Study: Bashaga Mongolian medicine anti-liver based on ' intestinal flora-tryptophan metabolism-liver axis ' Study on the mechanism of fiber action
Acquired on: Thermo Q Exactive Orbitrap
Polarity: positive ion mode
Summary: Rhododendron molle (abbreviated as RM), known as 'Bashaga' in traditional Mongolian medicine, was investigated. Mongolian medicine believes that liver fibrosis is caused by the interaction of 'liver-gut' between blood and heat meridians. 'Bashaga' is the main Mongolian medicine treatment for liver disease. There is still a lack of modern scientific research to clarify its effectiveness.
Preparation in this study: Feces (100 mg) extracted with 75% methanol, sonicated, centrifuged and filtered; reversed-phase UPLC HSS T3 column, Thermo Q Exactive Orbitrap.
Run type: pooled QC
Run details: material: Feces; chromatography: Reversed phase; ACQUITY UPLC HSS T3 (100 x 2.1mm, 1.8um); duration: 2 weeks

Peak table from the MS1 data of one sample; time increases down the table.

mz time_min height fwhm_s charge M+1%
226.119 1.32 4.5e5 10 - -
286.140 1.32 4.5e5 23 - -
296.134 1.32 4.4e5 12 - -
197.961 1.32 4.2e5 8 - -
262.985 1.32 4.1e5 12 - -
229.119 1.32 4.0e5 16 - -
289.140 1.32 3.7e5 6 - -
233.150 1.32 3.7e5 8 - -
259.165 1.32 3.6e5 8 - -
229.988 1.32 3.3e5 10 - -
207.098 1.32 3.2e5 12 - -
257.125 1.32 2.8e5 10 - -
166.054 1.35 2.3e6 8 - -
113.071 1.35 1.9e6 10 - -
134.081 1.35 1.7e6 14 - -
208.118 1.35 1.6e6 12 - -
355.032 1.35 1.5e6 12 - -
218.103 1.35 1.4e6 16 - -
330.118 1.35 1.2e6 10 - -
204.098 1.35 7.0e5 16 - -
328.187 1.35 6.8e5 10 - -
162.045 1.35 6.7e5 10 - -
133.098 1.35 5.0e5 10 - -
448.193 1.35 5.0e5 8 - -
220.975 1.35 4.4e5 10 - -
314.135 1.35 4.4e5 12 - -
259.129 1.35 4.1e5 21 - -
199.108 1.35 3.2e5 21 - -
421.020 1.39 2.2e6 8 - -
215.103 1.39 1.8e6 12 - -
104.071 1.39 1.6e6 12 - -
193.025 1.39 1.5e6 8 - -
132.959 1.39 1.4e6 25 - -
240.956 1.39 1.4e6 6 - -
325.022 1.39 1.2e6 10 - -
222.990 1.39 1.2e6 14 - -
185.039 1.39 1.2e6 8 - -
206.139 1.39 1.1e6 10 - -
173.092 1.39 1.1e6 19 - -
220.082 1.39 9.7e5 16 - -
385.043 1.39 9.5e5 8 - -
177.087 1.39 8.6e5 12 - -
358.161 1.39 8.5e5 8 - -
158.081 1.39 7.8e5 21 - -
213.124 1.39 7.6e5 14 - -
219.035 1.39 7.5e5 14 - -
114.055 1.39 6.4e5 14 - -
243.145 1.39 6.4e5 12 - -
307.150 1.39 6.1e5 16 - -
252.108 1.39 6.1e5 16 - -
423.017 1.39 5.9e5 8 - -
290.087 1.39 5.6e5 14 - -
154.967 1.39 5.5e5 21 - -
236.150 1.39 5.3e5 19 - -
153.103 1.39 5.2e5 14 - -
276.192 1.39 4.7e5 12 - -
171.113 1.39 4.4e5 14 - -
229.071 1.39 4.2e5 17 - -
189.087 1.39 4.2e5 19 - -
167.975 1.39 3.9e5 21 - -
185.961 1.39 3.4e5 12 - -
290.009 1.39 3.3e5 10 - -
294.119 1.39 2.7e5 12 - -
174.076 1.42 2.3e6 14 - -
266.124 1.42 2.2e6 10 - -
146.081 1.42 2.1e6 16 - -
162.076 1.42 1.9e6 14 - -
206.995 1.42 1.5e6 8 - -
250.129 1.42 1.5e6 14 - -
174.022 1.42 1.5e6 8 - -
216.123 1.42 1.4e6 12 - -
281.071 1.42 1.4e6 8 - -
115.039 1.42 1.4e6 12 - -
203.103 1.42 1.3e6 15 - -
432.172 1.42 1.3e6 16 - -
204.980 1.42 1.2e6 12 - -
164.985 1.42 1.2e6 8 - -
178.020 1.42 1.2e6 14 - -
273.082 1.42 1.1e6 8 - -
234.134 1.42 1.1e6 14 - -
307.011 1.42 1.0e6 10 - -
490.177 1.42 1.0e6 8 - -
291.138 1.42 9.7e5 12 - -
198.969 1.42 9.6e5 14 - -
236.113 1.42 9.5e5 16 - -
248.124 1.42 9.5e5 10 - -
117.103 1.42 9.3e5 8 - -
133.050 1.42 9.2e5 10 - -
144.959 1.42 9.0e5 14 - -
297.145 1.42 9.0e5 8 - -
367.033 1.42 8.4e5 12 - -
235.093 1.42 7.7e5 10 - -
262.104 1.42 7.2e5 12 - -
462.182 1.42 7.0e5 10 - -
282.119 1.42 6.8e5 14 - -
308.134 1.42 6.7e5 14 - -
201.160 1.42 5.9e5 12 - -
264.108 1.42 5.5e5 12 - -
192.087 1.42 5.4e5 14 - -
252.985 1.42 5.3e5 14 - -
